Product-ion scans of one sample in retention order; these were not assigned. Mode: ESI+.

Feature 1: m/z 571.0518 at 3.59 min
strong (>30%): 121.0087 168.0796 213.0508 335.0063 336.0058 337.0012
medium (5-30%): 171.9779 211.9484 239.9503 304.9828

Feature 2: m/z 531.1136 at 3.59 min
strong (>30%): 117.0685 126.9668 168.0777 172.0039 173.9998 277.0540 424.0266 454.9579
medium (5-30%): 88.1035 425.9592

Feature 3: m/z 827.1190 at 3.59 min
strong (>30%): 87.9018 167.0749 168.0835 200.0574 208.0749 259.9948 334.9984 344.9844 468.0031
medium (5-30%): 466.0099

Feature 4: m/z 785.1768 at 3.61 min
strong (>30%): 172.0056 277.0508
medium (5-30%): 191.0700 214.8415 278.0560 279.0522 379.0816 428.0730 457.1763 630.7505

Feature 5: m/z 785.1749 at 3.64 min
strong (>30%): 277.0504
medium (5-30%): 140.0326 168.0791 172.0061 278.0510 279.0508 280.0456 281.1134
weak (<5%): 167.0775 277.0966

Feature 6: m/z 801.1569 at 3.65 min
strong (>30%): 277.0449 293.0223
medium (5-30%): 83.0496 194.0000 203.2109 294.0284 295.0231 324.8392 402.8371 635.0309

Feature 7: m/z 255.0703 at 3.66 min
strong (>30%): 92.0488 118.0494 121.0094 150.0232 167.0724 168.0781
medium (5-30%): 105.0454 139.0560 141.0724 151.0505

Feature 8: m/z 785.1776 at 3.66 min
strong (>30%): 277.0495
medium (5-30%): 168.0810 172.0045 278.0528 279.0483
weak (<5%): 169.0775 173.0051 190.0123 280.0493 295.0639

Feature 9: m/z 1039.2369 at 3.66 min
strong (>30%): 277.0516
medium (5-30%): 140.0332 168.0804 172.0032 278.0521 279.0462 281.1074 720.7318 852.4992
weak (<5%): 195.1658

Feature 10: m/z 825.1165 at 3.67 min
strong (>30%): 168.0796 212.0465 229.9992 255.0726 318.9864 335.0000 336.0049 337.0000 466.0059 467.9921

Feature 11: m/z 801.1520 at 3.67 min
strong (>30%): 293.0270 295.0193
medium (5-30%): 127.0696 187.9853 256.0658 277.0487 389.7065 459.8261 535.8768 585.1360

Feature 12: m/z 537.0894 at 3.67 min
strong (>30%): 105.0463 168.0789 182.0804 222.0273 281.1042 334.9959 359.8349
medium (5-30%): 121.0087 252.2106 344.9807

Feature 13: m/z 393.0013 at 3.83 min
strong (>30%): 98.9137 104.0486 122.9171 123.9084 149.9179 152.9461 183.9803 186.9934 196.9831 257.9795

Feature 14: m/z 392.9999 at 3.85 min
strong (>30%): 47.9600 104.0503 173.0100 193.9832 196.9829
medium (5-30%): 122.9170 139.0514 141.9201 186.9731 277.1041

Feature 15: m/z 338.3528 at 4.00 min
strong (>30%): 209.2000 338.3502
medium (5-30%): 111.0901 142.1582 168.1755 182.1876 195.1804 197.1980 210.2000 226.2221

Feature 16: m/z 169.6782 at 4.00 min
strong (>30%): 97.0752 109.1005 112.1148 116.9670 128.1512 152.9533 168.1775

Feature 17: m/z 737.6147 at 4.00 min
strong (>30%): 370.2195 398.2574 399.2617 400.2654 401.2790 737.6135
medium (5-30%): 316.1698 371.2372 396.2249 402.2768

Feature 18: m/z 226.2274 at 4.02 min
strong (>30%): 130.0659 195.1832 209.2046 226.2251
medium (5-30%): 114.1006 116.9738 142.1576 148.9433 158.0642 158.9763

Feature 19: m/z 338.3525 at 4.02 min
strong (>30%): 209.2001 338.3529
medium (5-30%): 97.0781 111.0963 142.1569 156.1743 168.1724 182.1908 210.2097 226.2252

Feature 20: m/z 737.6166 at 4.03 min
strong (>30%): 398.2602 399.2610 400.2568 400.2657 737.6203
medium (5-30%): 291.0732 341.0512 346.0019 402.2749 472.2149

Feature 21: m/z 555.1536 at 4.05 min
strong (>30%): 289.0710 291.0683
medium (5-30%): 290.0741 292.0709
weak (<5%): 139.8769 208.0506 249.0322 287.0707 290.2242 290.8967

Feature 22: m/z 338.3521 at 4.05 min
strong (>30%): 84.0194 105.9390 142.1577 173.0839 198.0859 207.0387 209.2014 260.9115 305.0198 338.3494

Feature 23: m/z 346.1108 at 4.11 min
strong (>30%): 118.8777 136.0189 137.0171 160.9824 184.8159
medium (5-30%): 167.0784 181.9400 208.9530 307.9251 310.9151

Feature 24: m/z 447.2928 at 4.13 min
strong (>30%): 447.2901
medium (5-30%): 220.0006 247.1318 253.1031 266.9641 314.1946 331.1945 395.2391 399.2617 439.9646

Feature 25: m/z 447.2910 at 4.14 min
strong (>30%): 447.2907
medium (5-30%): 166.0677 206.7704 227.9057 259.0977 260.9240 304.0537 316.8464 368.9770 415.0733

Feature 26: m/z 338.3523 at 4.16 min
strong (>30%): 338.3519
medium (5-30%): 226.2276
weak (<5%): 97.0759 114.1022 128.1439 142.1593 182.1894 197.1986 209.2013 227.2342

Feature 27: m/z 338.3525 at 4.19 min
strong (>30%): 338.3521
medium (5-30%): 114.1027 142.1581 209.2002 226.2268
weak (<5%): 97.0759 128.1431 182.1890 197.2006 227.2292

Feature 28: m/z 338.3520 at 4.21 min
strong (>30%): 338.3526
medium (5-30%): 114.1018 142.1565 182.1902 197.1977 209.2005 226.2276
weak (<5%): 180.1698 227.2246 266.2576

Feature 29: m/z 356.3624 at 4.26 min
strong (>30%): 111.0923 182.1898 209.1971 226.2180 256.0249 338.3489 339.3485
medium (5-30%): 159.0714 318.0558 340.0589

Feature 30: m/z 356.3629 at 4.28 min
strong (>30%): 133.0622 154.9688 179.9589 182.1925 208.0834 209.2038 210.2163 260.9466 338.3543 339.3550

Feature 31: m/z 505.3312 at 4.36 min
strong (>30%): 505.3340
medium (5-30%): 132.0539 182.0987 224.9230 236.9788 241.0313 287.1405 307.9605 317.8998 347.0576

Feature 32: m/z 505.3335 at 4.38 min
strong (>30%): 505.3328
medium (5-30%): 141.0396 149.0232 151.0671 234.9514 332.2060 346.9126 382.9236 396.9942 481.4848

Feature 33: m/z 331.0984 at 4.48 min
strong (>30%): 116.9069 152.0627 153.0681 154.0706 180.9561 266.1292
medium (5-30%): 85.8978 225.0482 237.9263 251.9361

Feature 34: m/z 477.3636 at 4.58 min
strong (>30%): 250.1796
medium (5-30%): 109.1048 176.0711 193.8699 294.8919 317.1903 324.3519 329.2308 352.8174 437.7967

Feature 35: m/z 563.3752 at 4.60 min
strong (>30%): 563.3721
medium (5-30%): 92.9144 157.9011 183.8403 250.1698 251.1751 281.2112 300.8964 339.2736 400.1131

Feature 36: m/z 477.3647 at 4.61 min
strong (>30%): 250.1758
medium (5-30%): 164.0092 251.1749 262.8918 283.7805 314.1628 315.8549 317.1013 342.8611 443.1891

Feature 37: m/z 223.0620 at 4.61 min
strong (>30%): 101.9514 138.9811 165.0457 168.0768 191.0011 192.0032 192.9949 209.0115 209.0949 211.0046

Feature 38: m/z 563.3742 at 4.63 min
strong (>30%): 563.3754
medium (5-30%): 250.1745 336.1246
weak (<5%): 184.1779 250.2047 409.4235 430.9807 521.3350 530.4500 556.0187

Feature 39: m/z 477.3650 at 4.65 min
strong (>30%): 250.1759 251.1792
medium (5-30%): 130.0781 161.9966 247.1443 251.1341 263.0565 263.9935 275.0175 430.2866

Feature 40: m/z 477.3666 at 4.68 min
strong (>30%): 250.1758
medium (5-30%): 109.0382 121.0973 158.1239 159.9009 209.1268 232.0106 251.1810 378.7909 475.2881

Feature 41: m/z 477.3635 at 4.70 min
strong (>30%): 250.1741 251.1805
medium (5-30%): 129.9876 160.8792 161.9767 168.0720 183.0993 215.1627 237.7916 429.2809

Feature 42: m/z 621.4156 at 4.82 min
strong (>30%): 621.4210
medium (5-30%): 208.9542 285.8669 289.9669 341.8672 374.8230 402.9614 497.9579 539.3994 550.7376

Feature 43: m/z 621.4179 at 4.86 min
strong (>30%): 621.4192
weak (<5%): 245.9510 282.9168 331.2061 470.4260 545.9703 552.5334 587.9436 596.3031 619.4400

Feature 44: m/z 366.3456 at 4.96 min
strong (>30%): 105.0699 142.1578 156.1702 182.1940 209.2030 228.9886 325.9380 338.3567 339.3521 366.3491

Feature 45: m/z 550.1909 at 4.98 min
strong (>30%): 91.0514 105.0456 115.9659 167.0731 168.0773 182.0923 188.0689 255.0712 256.0647 550.1833

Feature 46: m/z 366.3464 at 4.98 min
strong (>30%): 142.1587 209.1986 338.3522
medium (5-30%): 97.0755 111.0892 169.0281 182.1872 226.2195 339.3516 366.3456

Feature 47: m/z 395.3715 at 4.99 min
strong (>30%): 364.3304 365.3403 395.3714
medium (5-30%): 123.0811 158.9235 160.1277 226.8795 254.1528 295.2078 338.3513

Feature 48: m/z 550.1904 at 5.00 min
strong (>30%): 91.0557 105.0443 116.0479 167.0725 168.0791 183.1037 255.0667 256.0755 345.1093 547.3583

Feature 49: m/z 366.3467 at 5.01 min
strong (>30%): 209.2017 338.3527 366.3498
medium (5-30%): 111.0869 142.1588 166.1706 182.1860 210.2052 226.2217 339.3572

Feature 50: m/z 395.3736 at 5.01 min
strong (>30%): 252.2075 364.3305 395.3713
medium (5-30%): 117.9251 155.0632 214.9935 230.1291 234.1655 312.2967 365.3404

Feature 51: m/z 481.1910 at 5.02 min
strong (>30%): 109.0835 116.0886 136.0900 158.9337 180.0874 181.0706 182.0834 183.0940 193.0452 312.8351

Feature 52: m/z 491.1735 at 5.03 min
strong (>30%): 268.0765 269.0833 294.0825
medium (5-30%): 102.8640 149.0257 221.0679 325.0333 327.1468 327.1729 385.1081

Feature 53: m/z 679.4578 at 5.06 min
strong (>30%): 679.4604
medium (5-30%): 120.0786 128.8755 384.7874 389.8876 423.2636 437.1925 497.7219 586.4662 633.3516

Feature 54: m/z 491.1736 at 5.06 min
strong (>30%): 122.1310 269.0813 282.7788 294.0856 324.8499 327.0563 346.1491 370.8601 384.8889 486.9504

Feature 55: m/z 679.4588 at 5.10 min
strong (>30%): 679.4590
weak (<5%): 276.1312 335.0635 432.4779 454.0151 558.5655 561.4670 661.4678 666.3810 676.2670

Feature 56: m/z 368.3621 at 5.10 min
strong (>30%): 127.0047 138.1003 154.0878 156.1740 167.0798 185.1950 185.2193 199.2083 209.2016 350.3504

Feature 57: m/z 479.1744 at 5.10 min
strong (>30%): 149.0128 150.0250 167.0718 176.0251 183.0931 197.0953 209.1001 282.0756 315.1453 316.1630

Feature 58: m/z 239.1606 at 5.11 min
strong (>30%): 105.0725 119.0601 135.1180 138.9249 156.0732 171.1065 178.0601 182.1023 185.1164 185.1733

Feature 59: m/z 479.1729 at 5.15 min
strong (>30%): 167.0712 182.0864 197.0927 315.1381 316.1487
medium (5-30%): 130.0620 181.0735 208.0855 210.0919 287.3587

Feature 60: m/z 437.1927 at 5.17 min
strong (>30%): 183.0826 303.1164 318.0907 437.1958
medium (5-30%): 173.9537 203.1142 206.9274 237.0578 270.1898 352.9288

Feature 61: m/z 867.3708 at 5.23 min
strong (>30%): 453.1670 454.1705
medium (5-30%): 437.1863 438.1836 455.1645
weak (<5%): 172.0480 322.1007 343.2631 456.1767 477.9490

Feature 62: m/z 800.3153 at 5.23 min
strong (>30%): 437.1926 438.1954
medium (5-30%): 321.9507 329.1980 438.9547 439.1984 441.2011 465.9459 524.7897 560.1751

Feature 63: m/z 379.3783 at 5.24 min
strong (>30%): 156.1739 168.1733
medium (5-30%): 140.1440 142.1548 170.1884 182.1894 209.2008 211.2233 224.2143 377.3594

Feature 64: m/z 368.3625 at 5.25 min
strong (>30%): 142.1582 156.1738 182.1876 196.2073 217.0963 227.2193 228.2195 338.3513 350.3507 351.3518

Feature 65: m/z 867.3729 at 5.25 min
strong (>30%): 453.1644 454.1771
medium (5-30%): 147.0397 324.1327 363.9243 409.3868 437.1788 577.2909 626.7018 657.3935

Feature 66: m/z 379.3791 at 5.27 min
strong (>30%): 156.1735 168.1732 182.1896
medium (5-30%): 98.0936 140.1416 142.1570 169.1762 170.1875 198.2057 238.2254

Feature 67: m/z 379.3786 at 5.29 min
strong (>30%): 140.1426 156.1729 168.1728
medium (5-30%): 109.0727 142.1557 166.1600 170.1900 182.1921 198.2130 352.3709

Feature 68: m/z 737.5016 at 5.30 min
strong (>30%): 737.4995
medium (5-30%): 263.1986 437.2005 438.2004 460.0616 464.8640 481.2576 593.1808 657.5115 695.3123

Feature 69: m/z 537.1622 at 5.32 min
strong (>30%): 105.0448 106.0651 119.0571 168.0763 177.0472 178.0515 190.0420 255.0675
medium (5-30%): 183.0956 211.0279

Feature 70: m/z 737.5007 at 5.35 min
strong (>30%): 737.4987
medium (5-30%): 230.9145 235.1774 350.8617 368.3734 437.1894 437.2638 439.8523 579.1729 627.8644

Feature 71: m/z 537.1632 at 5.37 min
strong (>30%): 105.0441 177.0488 178.0503 255.0692
medium (5-30%): 106.0697 165.0479 190.0432 208.0869 256.0674 340.0703

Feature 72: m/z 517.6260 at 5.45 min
strong (>30%): 200.0373 218.0494 236.0115 238.0084 256.0205 271.9910 272.0256
medium (5-30%): 201.0392 254.0242 370.0471

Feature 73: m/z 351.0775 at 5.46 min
strong (>30%): 91.0557 200.0380 201.0424 218.0477 236.0620
medium (5-30%): 59.9953 147.0109 190.0285 218.0831 254.0268

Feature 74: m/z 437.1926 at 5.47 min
strong (>30%): 133.0611 167.0771 193.8614 216.1795 218.0623 223.9178 245.0741 275.0869 342.9645 405.1334

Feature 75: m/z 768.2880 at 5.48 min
strong (>30%): 437.1887 438.1895
medium (5-30%): 133.0643 298.0102 308.1522 418.9994 439.1921 444.7745 500.4878 528.3386

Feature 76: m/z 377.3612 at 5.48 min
strong (>30%): 156.1733
medium (5-30%): 45.0649 50.0119 133.0655 150.0868 186.0898 209.2008 283.0032 295.1925 350.3501

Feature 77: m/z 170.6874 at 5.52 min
strong (>30%): 140.1424 142.1573 168.1740
medium (5-30%): 96.0841 98.1002 110.0943 111.1084 128.1403 156.1745 169.1791

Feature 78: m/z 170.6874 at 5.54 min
strong (>30%): 96.0818 98.0958 140.1420 142.1573 156.1742 168.1726
medium (5-30%): 111.1059 124.1124 126.1271 128.1512

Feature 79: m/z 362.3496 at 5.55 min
strong (>30%): 149.0207 187.0250 226.2221 248.8777 261.2067 299.2105 328.1227 338.3457
medium (5-30%): 140.1474 317.1474

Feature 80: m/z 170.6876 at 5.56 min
strong (>30%): 98.0972 110.0975 112.1098 140.1436 142.1572 156.1740 168.1737
medium (5-30%): 111.1027 141.8704 169.1734

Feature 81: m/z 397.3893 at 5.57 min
strong (>30%): 156.1732 168.1697 199.2147
medium (5-30%): 113.0715 148.0577 171.1902 196.2006 224.1949 340.3660 391.1582

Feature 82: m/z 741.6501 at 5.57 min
strong (>30%): 338.3501
medium (5-30%): 339.3553 340.3576 402.2899 403.2841 404.2856
weak (<5%): 115.0377 309.9192 360.1186 401.8470

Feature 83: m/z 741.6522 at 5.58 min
strong (>30%): 338.3515
medium (5-30%): 339.3533 402.2891 403.2913 404.2875
weak (<5%): 157.1917 227.2841 339.2446 340.3602 405.3022

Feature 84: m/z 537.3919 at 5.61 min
strong (>30%): 189.0201 199.0419 212.8940 304.9011 338.3601 343.8720 377.9235 405.0254 408.4334 537.3882

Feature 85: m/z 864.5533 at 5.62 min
strong (>30%): 338.3512 403.2968
medium (5-30%): 133.0759 229.1152 331.1729 338.2078 338.4128 340.3525 419.7700 438.1949

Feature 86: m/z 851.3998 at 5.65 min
strong (>30%): 437.1897
medium (5-30%): 107.9601 227.9777 335.2238 388.1565 438.1994 448.7882 543.9758 657.7820 808.0083

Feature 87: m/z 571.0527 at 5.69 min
strong (>30%): 199.0457 200.0535 203.9523 207.9811 213.9462 215.9429 231.9459 322.9519 334.9956
medium (5-30%): 302.9756

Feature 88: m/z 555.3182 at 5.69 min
strong (>30%): 233.0909 289.1549 290.1606
medium (5-30%): 177.0246 208.0433 290.2892 294.1714 308.1562 333.2085 438.1428

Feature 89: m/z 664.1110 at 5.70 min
strong (>30%): 172.9883 182.9904 206.9613 213.9623 214.9700 216.9543 279.0020 305.0077 544.2506 600.0952

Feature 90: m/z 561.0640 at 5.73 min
strong (>30%): 264.0353 282.0418 300.0088 302.0094 318.0171 320.0154 336.0332
medium (5-30%): 292.0511 337.0272 338.0308

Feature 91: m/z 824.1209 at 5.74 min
strong (>30%): 300.0078 302.0069 318.0190 336.0298
medium (5-30%): 276.0174 301.0135 320.0186 322.0212 337.0272 338.0271

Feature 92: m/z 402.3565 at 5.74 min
strong (>30%): 180.0775 181.0860 182.1095 244.0508 283.2632 293.9897 295.9806 297.9756 336.0147 345.9641

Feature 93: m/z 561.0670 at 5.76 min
strong (>30%): 300.0086 302.0064 318.0219 336.0260
medium (5-30%): 129.9875 180.0790 254.0066 275.0245 320.0246 323.9863

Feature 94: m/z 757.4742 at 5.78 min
strong (>30%): 757.4686
medium (5-30%): 164.9126 293.9112 299.2275 432.3159 458.2569 541.7399 574.3868 612.7488 698.8323

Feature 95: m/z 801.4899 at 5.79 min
strong (>30%): 185.0539 222.8288 238.1777 290.1527 328.9125 372.9326 443.8008 454.0018 602.8759 801.4881

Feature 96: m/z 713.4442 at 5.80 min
strong (>30%): 713.4443
medium (5-30%): 101.0570 125.8408 183.0745 183.0961 328.8222 397.7911 457.8650 518.1398 601.3228

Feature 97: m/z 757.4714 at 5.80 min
strong (>30%): 757.4650
medium (5-30%): 133.0849 134.9721 222.1400 287.1533 407.1951 434.4995 449.1673 586.0273 706.9958

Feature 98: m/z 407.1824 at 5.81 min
strong (>30%): 133.0619 148.9963 188.1070 203.8752 233.0239 247.1097 249.1413 274.8853 345.2348 407.1790

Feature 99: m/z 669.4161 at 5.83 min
strong (>30%): 669.4127
medium (5-30%): 127.0383 134.0972 155.0677 199.0992 343.1635 407.1745 453.1290 537.3898 666.3293

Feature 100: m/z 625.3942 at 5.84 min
strong (>30%): 625.3918
medium (5-30%): 199.0923 200.1103 245.1271 259.1157 274.0612 331.1771 351.9091 407.1767 424.4193

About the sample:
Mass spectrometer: maXis
Study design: A library of known pharmacologically active compounds was pooled by plate row and analysed by LC-MS/MS to build reference spectra for a spectral library. Each run holds a pool of compounds from one library stock plate, with no biological comparison.
Run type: standard
Extract: methanol
Dose: 10 µM
Project: NIH Pharmacologically Active Library
